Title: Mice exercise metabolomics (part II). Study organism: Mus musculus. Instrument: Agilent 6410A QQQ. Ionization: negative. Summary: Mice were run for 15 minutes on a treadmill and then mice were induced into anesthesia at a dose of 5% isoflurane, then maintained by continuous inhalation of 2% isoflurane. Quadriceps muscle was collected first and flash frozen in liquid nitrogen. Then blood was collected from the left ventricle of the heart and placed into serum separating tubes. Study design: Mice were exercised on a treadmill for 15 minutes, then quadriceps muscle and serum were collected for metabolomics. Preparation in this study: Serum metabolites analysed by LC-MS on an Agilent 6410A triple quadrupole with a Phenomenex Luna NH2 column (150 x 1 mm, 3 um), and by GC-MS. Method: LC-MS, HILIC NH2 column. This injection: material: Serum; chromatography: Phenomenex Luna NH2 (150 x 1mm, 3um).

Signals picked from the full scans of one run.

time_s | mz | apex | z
8 | 316.066 | 1.1e3 | -
11 | 256.238 | 1.7e3 | -
13 | 180.995 | 8.6e2 | -
14 | 171.141 | 2.0e3 | -
19 | 274.055 | 2.0e3 | -
19 | 345.090 | 1.2e3 | -
24 | 248.047 | 2.1e3 | -
25 | 280.986 | 9.3e2 | -
27 | 339.041 | 1.3e3 | -
29 | 230.986 | 8.7e2 | -
30 | 177.043 | 1.3e3 | -
30 | 199.174 | 1.1e3 | -
30 | 287.916 | 1.1e3 | -
32 | 233.928 | 1.2e3 | -
35 | 232.996 | 8.8e2 | -
36 | 193.056 | 2.7e3 | -
36 | 233.924 | 1.2e3 | -
37 | 248.043 | 1.9e3 | -
37 | 234.927 | 9.6e2 | -
39 | 234.925 | 1.4e3 | -
41 | 274.052 | 1.7e3 | -
41 | 287.914 | 9.0e2 | -
41 | 326.028 | 8.7e2 | -
44 | 325.022 | 1.8e3 | -
44 | 199.807 | 1.3e3 | -
45 | 195.812 | 1.8e3 | -
47 | 130.996 | 9.0e2 | -
51 | 286.914 | 4.3e3 | -
52 | 316.065 | 9.8e2 | -
54 | 210.934 | 4.2e3 | -
55 | 176.047 | 3.1e3 | -
56 | 329.095 | 1.2e3 | -
56 | 233.925 | 1.1e3 | -
57 | 262.066 | 9.5e2 | -
57 | 327.027 | 9.1e2 | -
58 | 417.074 | 1.9e3 | -
59 | 326.033 | 8.6e2 | -
60 | 274.055 | 2.0e3 | -
60 | 271.089 | 1.2e3 | -
61 | 136.896 | 9.9e2 | -
61 | 276.053 | 9.7e2 | -
61 | 330.974 | 8.6e2 | -
61 | 234.006 | 8.5e2 | -
64 | 331.100 | 8.7e2 | -
65 | 193.056 | 3.2e3 | -
67 | 230.988 | 1.1e3 | -
68 | 208.073 | 2.5e3 | -
71 | 316.065 | 9.6e2 | -
71 | 341.037 | 8.7e2 | -
72 | 209.070 | 1.3e3 | -
72 | 336.897 | 1.0e3 | -
72 | 326.030 | 9.6e2 | -
74 | 263.056 | 2.0e3 | -
76 | 312.910 | 1.6e3 | 1
76 | 327.019 | 8.6e2 | -
77 | 248.046 | 2.5e3 | -
77 | 345.091 | 1.8e3 | -
77 | 233.927 | 1.1e3 | -
77 | 162.841 | 9.8e2 | -
77 | 262.065 | 9.3e2 | -
78 | 253.020 | 9.1e2 | -
81 | 199.174 | 9.8e2 | -
83 | 330.977 | 9.3e2 | -
84 | 330.922 | 1.5e3 | -
87 | 330.082 | 9.3e2 | -
88 | 234.923 | 1.0e3 | -
88 | 180.992 | 9.8e2 | -
88 | 329.097 | 9.5e2 | -
89 | 209.935 | 9.4e2 | -
89 | 136.893 | 8.8e2 | -
90 | 134.896 | 2.2e3 | -
91 | 197.810 | 2.1e3 | -
92 | 703.515 | 4.3e3 | 1
92 | 655.512 | 3.7e3 | -
92 | 230.988 | 1.3e3 | -
92 | 706.516 | 1.1e3 | -
92 | 749.508 | 1.1e3 | -
92 | 280.988 | 1.0e3 | -
93 | 657.519 | 1.7e3 | -
93 | 130.995 | 1.2e3 | -
93 | 271.087 | 1.1e3 | -
94 | 629.494 | 4.3e3 | 1
94 | 684.592 | 2.5e3 | -
94 | 327.235 | 1.8e3 | 1
94 | 586.499 | 1.4e3 | 1
94 | 685.556 | 1.3e3 | -
94 | 614.526 | 1.3e3 | -
94 | 771.526 | 1.2e3 | -
94 | 248.048 | 1.2e3 | -
94 | 253.218 | 1.1e3 | -
94 | 388.825 | 9.6e2 | -
94 | 494.971 | 8.5e2 | -
95 | 281.250 | 4.2e3 | 1
95 | 610.543 | 3.9e3 | 1
95 | 680.562 | 3.5e3 | -
95 | 279.235 | 2.8e3 | -
95 | 723.518 | 2.6e3 | 1
95 | 227.203 | 1.7e3 | -
95 | 697.505 | 1.6e3 | -
95 | 562.520 | 1.4e3 | 1
95 | 671.495 | 1.2e3 | -
95 | 199.171 | 1.1e3 | -
95 | 663.510 | 9.5e2 | -
95 | 605.488 | 9.3e2 | -
95 | 773.536 | 9.0e2 | -
95 | 411.245 | 8.9e2 | -
95 | 749.522 | 8.7e2 | -
95 | 646.618 | 8.5e2 | -
96 | 727.551 | 4.3e3 | 1
96 | 596.526 | 3.1e3 | -
96 | 706.634 | 2.6e3 | -
96 | 309.223 | 2.1e3 | -
96 | 649.501 | 2.0e3 | 1
96 | 711.533 | 1.1e3 | 1
96 | 121.032 | 1.1e3 | -
96 | 747.508 | 1.1e3 | -
96 | 284.269 | 1.0e3 | -
96 | 687.514 | 9.7e2 | -
96 | 529.460 | 9.5e2 | -
96 | 536.502 | 9.3e2 | -
97 | 622.543 | 4.3e3 | 1
97 | 165.042 | 2.8e3 | -
97 | 235.182 | 2.7e3 | -
97 | 585.345 | 2.6e3 | 1
97 | 297.050 | 1.0e3 | -
97 | 225.083 | 9.9e2 | -
97 | 536.511 | 9.4e2 | -
97 | 638.570 | 9.1e2 | -
98 | 415.306 | 3.8e3 | 1
98 | 239.061 | 3.8e3 | -
98 | 223.030 | 3.0e3 | -
98 | 463.306 | 1.6e3 | -
99 | 412.343 | 3.9e3 | -
99 | 350.308 | 3.3e3 | 1
99 | 410.328 | 3.0e3 | 1
99 | 352.321 | 2.3e3 | -
99 | 393.276 | 2.0e3 | -
99 | 388.297 | 1.4e3 | -
99 | 428.341 | 1.2e3 | -
99 | 286.105 | 9.1e2 | -
100 | 898.494 | 2.2e3 | 1
100 | 900.515 | 2.1e3 | 1
100 | 824.550 | 1.7e3 | 1
101 | 473.221 | 3.5e3 | -
101 | 871.588 | 3.5e3 | -
101 | 879.597 | 2.9e3 | -
101 | 856.571 | 1.3e3 | -
101 | 751.472 | 1.2e3 | 1
101 | 829.561 | 1.1e3 | -
102 | 765.548 | 3.5e3 | -
102 | 822.574 | 2.7e3 | 1
102 | 802.563 | 2.5e3 | -
102 | 812.534 | 2.4e3 | -
102 | 778.559 | 1.9e3 | 1
102 | 365.247 | 1.7e3 | -
102 | 449.174 | 1.4e3 | -
102 | 746.490 | 1.3e3 | -
102 | 776.559 | 1.2e3 | -
102 | 807.575 | 1.1e3 | -
102 | 860.551 | 8.7e2 | -
103 | 770.534 | 1.7e3 | -
103 | 745.489 | 1.3e3 | -
104 | 584.357 | 1.7e3 | -
104 | 174.061 | 9.1e2 | -
105 | 626.349 | 4.1e3 | 1
105 | 628.334 | 3.8e3 | 1
105 | 582.372 | 3.0e3 | 1
105 | 177.043 | 1.4e3 | -
105 | 559.327 | 1.2e3 | -
105 | 552.319 | 1.2e3 | -
105 | 560.330 | 1.1e3 | -
105 | 528.294 | 9.7e2 | -
105 | 275.110 | 9.7e2 | -
105 | 661.377 | 9.4e2 | -
106 | 580.344 | 2.0e3 | -
106 | 846.588 | 2.0e3 | -
106 | 578.328 | 1.6e3 | -
106 | 480.311 | 1.6e3 | -
106 | 581.365 | 1.3e3 | -
106 | 388.136 | 1.2e3 | -
107 | 193.058 | 2.7e3 | -
107 | 737.535 | 1.3e3 | -
107 | 409.239 | 1.2e3 | -
107 | 211.067 | 8.7e2 | -
108 | 208.939 | 1.6e3 | -
108 | 331.109 | 1.2e3 | -
108 | 635.357 | 1.2e3 | -
108 | 472.249 | 9.2e2 | -
108 | 527.285 | 8.5e2 | -
109 | 195.814 | 2.3e3 | -
109 | 274.057 | 1.7e3 | -
109 | 345.094 | 1.5e3 | -
109 | 210.933 | 9.9e2 | -
109 | 116.968 | 9.2e2 | -
109 | 502.258 | 9.0e2 | -
109 | 501.268 | 8.9e2 | -
110 | 197.811 | 2.9e3 | -
110 | 134.898 | 2.1e3 | -
110 | 503.277 | 1.3e3 | -
110 | 404.291 | 1.1e3 | -
110 | 136.895 | 9.3e2 | -
110 | 519.282 | 8.8e2 | -
111 | 141.020 | 2.7e3 | -
111 | 487.286 | 2.1e3 | -
111 | 433.295 | 1.7e3 | -
111 | 515.285 | 1.1e3 | -
111 | 529.293 | 9.5e2 | -
112 | 393.276 | 2.1e3 | -
112 | 388.296 | 1.4e3 | -
112 | 449.289 | 1.2e3 | -
112 | 447.275 | 1.1e3 | -
112 | 420.287 | 1.0e3 | -
113 | 418.322 | 3.1e3 | -
113 | 828.560 | 2.8e3 | -
113 | 374.301 | 2.7e3 | -
113 | 774.540 | 2.5e3 | -
113 | 410.328 | 2.4e3 | -
113 | 676.510 | 2.1e3 | -
113 | 327.232 | 2.1e3 | -
113 | 585.347 | 1.7e3 | -
113 | 786.514 | 1.6e3 | -
113 | 773.535 | 1.6e3 | -
113 | 428.342 | 1.4e3 | -
113 | 243.180 | 1.3e3 | -
113 | 365.243 | 1.2e3 | -
113 | 897.612 | 1.1e3 | -
113 | 912.573 | 1.1e3 | -
113 | 470.260 | 1.1e3 | -
113 | 738.526 | 8.9e2 | -
114 | 901.528 | 9.7e2 | -
115 | 449.178 | 1.0e3 | -
115 | 741.502 | 8.7e2 | -
116 | 435.289 | 3.6e3 | 1
116 | 880.020 | 9.2e2 | -
117 | 762.527 | 3.7e3 | -
117 | 776.559 | 2.5e3 | 1
117 | 770.542 | 2.2e3 | -
117 | 687.531 | 1.0e3 | -
117 | 902.541 | 9.5e2 | -
117 | 738.514 | 9.4e2 | -
117 | 716.544 | 9.2e2 | -
118 | 788.538 | 4.4e3 | -
118 | 426.358 | 4.2e3 | -
118 | 629.501 | 3.9e3 | 1
118 | 761.580 | 3.9e3 | -
118 | 599.502 | 3.6e3 | -
118 | 723.517 | 3.3e3 | 1
118 | 685.582 | 3.1e3 | -
118 | 802.564 | 2.9e3 | 1
118 | 418.325 | 2.9e3 | -
118 | 824.570 | 2.6e3 | 1
118 | 649.503 | 2.6e3 | 1
118 | 876.585 | 2.5e3 | 1
118 | 769.534 | 2.5e3 | -
118 | 771.532 | 2.4e3 | 1
118 | 763.545 | 2.1e3 | -
118 | 719.473 | 1.8e3 | 1
118 | 900.527 | 1.7e3 | -
118 | 586.498 | 1.7e3 | -
118 | 745.512 | 1.5e3 | -
118 | 756.556 | 1.1e3 | -
118 | 314.083 | 9.8e2 | -
118 | 713.540 | 9.7e2 | -
118 | 398.340 | 9.5e2 | -
118 | 787.570 | 9.1e2 | -
118 | 715.559 | 9.0e2 | -
119 | 656.563 | 4.1e3 | -
119 | 415.305 | 3.8e3 | -
119 | 256.237 | 3.5e3 | -
119 | 350.308 | 3.3e3 | -
119 | 854.579 | 3.3e3 | 1
119 | 778.559 | 3.2e3 | 1
119 | 327.234 | 3.2e3 | -
119 | 872.663 | 3.0e3 | -
119 | 729.563 | 2.9e3 | -
119 | 705.575 | 2.9e3 | -
119 | 812.540 | 2.9e3 | 1
119 | 562.520 | 2.9e3 | -
119 | 798.645 | 2.7e3 | 1
119 | 873.693 | 2.7e3 | -
119 | 694.636 | 2.6e3 | 1
119 | 830.585 | 2.3e3 | 1
119 | 303.234 | 2.1e3 | -
119 | 744.554 | 2.1e3 | -
119 | 657.540 | 2.0e3 | -
119 | 697.497 | 2.0e3 | 1
119 | 742.541 | 1.9e3 | 1
119 | 758.569 | 1.8e3 | -
119 | 671.485 | 1.7e3 | 1
119 | 730.555 | 1.7e3 | -
119 | 638.571 | 1.6e3 | -
119 | 658.565 | 1.6e3 | -
119 | 718.539 | 1.4e3 | -
119 | 634.614 | 1.3e3 | -
119 | 665.536 | 1.2e3 | -
119 | 858.594 | 1.2e3 | -
119 | 715.570 | 1.2e3 | -
119 | 786.527 | 1.2e3 | -
119 | 667.545 | 1.2e3 | -
119 | 368.316 | 1.1e3 | -
119 | 860.580 | 9.9e2 | -
119 | 537.509 | 9.9e2 | -
119 | 637.522 | 9.8e2 | -
119 | 550.519 | 9.4e2 | -
119 | 578.554 | 8.8e2 | -
119 | 642.559 | 8.6e2 | -
120 | 596.527 | 4.2e3 | 1
120 | 704.575 | 3.8e3 | -
120 | 673.490 | 2.3e3 | 1
120 | 810.680 | 2.2e3 | 1
120 | 808.662 | 2.2e3 | -
120 | 529.463 | 2.0e3 | 1
120 | 808.572 | 1.8e3 | -
120 | 749.517 | 1.6e3 | -
120 | 285.223 | 1.5e3 | -
120 | 812.664 | 1.5e3 | 1
120 | 620.591 | 1.4e3 | 1
120 | 740.509 | 1.4e3 | -
120 | 644.504 | 1.3e3 | -
120 | 722.490 | 1.2e3 | -
120 | 613.512 | 1.2e3 | -
120 | 671.583 | 1.1e3 | -
120 | 640.538 | 9.6e2 | -
120 | 684.427 | 8.9e2 | -
120 | 689.531 | 8.8e2 | -
120 | 409.245 | 8.8e2 | -
120 | 659.530 | 8.6e2 | -
121 | 334.312 | 3.1e3 | -
121 | 437.287 | 3.0e3 | -
121 | 832.590 | 2.9e3 | 1
121 | 648.629 | 2.3e3 | 1
121 | 670.588 | 2.2e3 | -
121 | 751.461 | 2.2e3 | -
121 | 364.359 | 2.1e3 | -
121 | 253.218 | 2.1e3 | -
121 | 308.295 | 2.0e3 | -
121 | 686.594 | 2.0e3 | -
121 | 614.527 | 1.7e3 | 1
121 | 329.248 | 1.6e3 | -
121 | 413.340 | 1.5e3 | -
121 | 692.620 | 1.5e3 | -
121 | 644.591 | 1.4e3 | 1
121 | 908.605 | 1.2e3 | -
121 | 416.296 | 1.1e3 | -
121 | 297.050 | 1.1e3 | -
121 | 605.494 | 1.0e3 | -
121 | 732.532 | 9.8e2 | -
121 | 668.571 | 9.6e2 | -
121 | 647.475 | 9.2e2 | -
121 | 754.552 | 9.0e2 | -
121 | 782.648 | 8.7e2 | -
122 | 313.082 | 2.5e3 | -
122 | 536.507 | 2.1e3 | -
122 | 413.288 | 2.0e3 | -
122 | 574.484 | 1.9e3 | -
122 | 284.266 | 1.8e3 | -
122 | 428.339 | 1.5e3 | -
122 | 563.529 | 1.4e3 | -
122 | 759.573 | 1.2e3 | -
122 | 810.542 | 1.2e3 | -
122 | 310.227 | 1.1e3 | -
122 | 618.525 | 1.0e3 | -
122 | 732.543 | 1.0e3 | -
122 | 327.022 | 9.5e2 | -
122 | 287.164 | 9.5e2 | -
122 | 258.075 | 8.6e2 | -
123 | 352.322 | 3.6e3 | -
123 | 223.029 | 3.4e3 | -
123 | 721.483 | 1.4e3 | -
123 | 779.553 | 1.2e3 | -
123 | 672.583 | 1.1e3 | -
123 | 578.322 | 1.0e3 | -
123 | 459.322 | 9.6e2 | -
123 | 163.064 | 9.6e2 | -
124 | 657.559 | 1.4e3 | -
124 | 427.360 | 1.3e3 | -
124 | 129.093 | 1.3e3 | -
124 | 263.117 | 1.1e3 | -
124 | 158.129 | 8.7e2 | -
125 | 165.042 | 3.4e3 | -
125 | 438.286 | 8.8e2 | -
126 | 287.160 | 8.9e2 | -
127 | 205.160 | 9.8e2 | -
129 | 199.806 | 1.0e3 | -
129 | 241.217 | 8.6e2 | -
130 | 208.072 | 1.1e3 | -
130 | 428.336 | 1.0e3 | -
131 | 285.103 | 1.2e3 | -
131 | 240.061 | 9.9e2 | -
132 | 898.491 | 1.0e3 | -
133 | 199.804 | 9.8e2 | -
134 | 123.012 | 1.1e3 | -
135 | 149.011 | 8.8e2 | -
136 | 285.100 | 1.3e3 | -
136 | 205.111 | 9.2e2 | -
136 | 386.819 | 8.7e2 | -
138 | 122.043 | 1.1e3 | -
138 | 265.108 | 1.1e3 | -
138 | 967.996 | 8.7e2 | -
139 | 421.144 | 3.1e3 | -
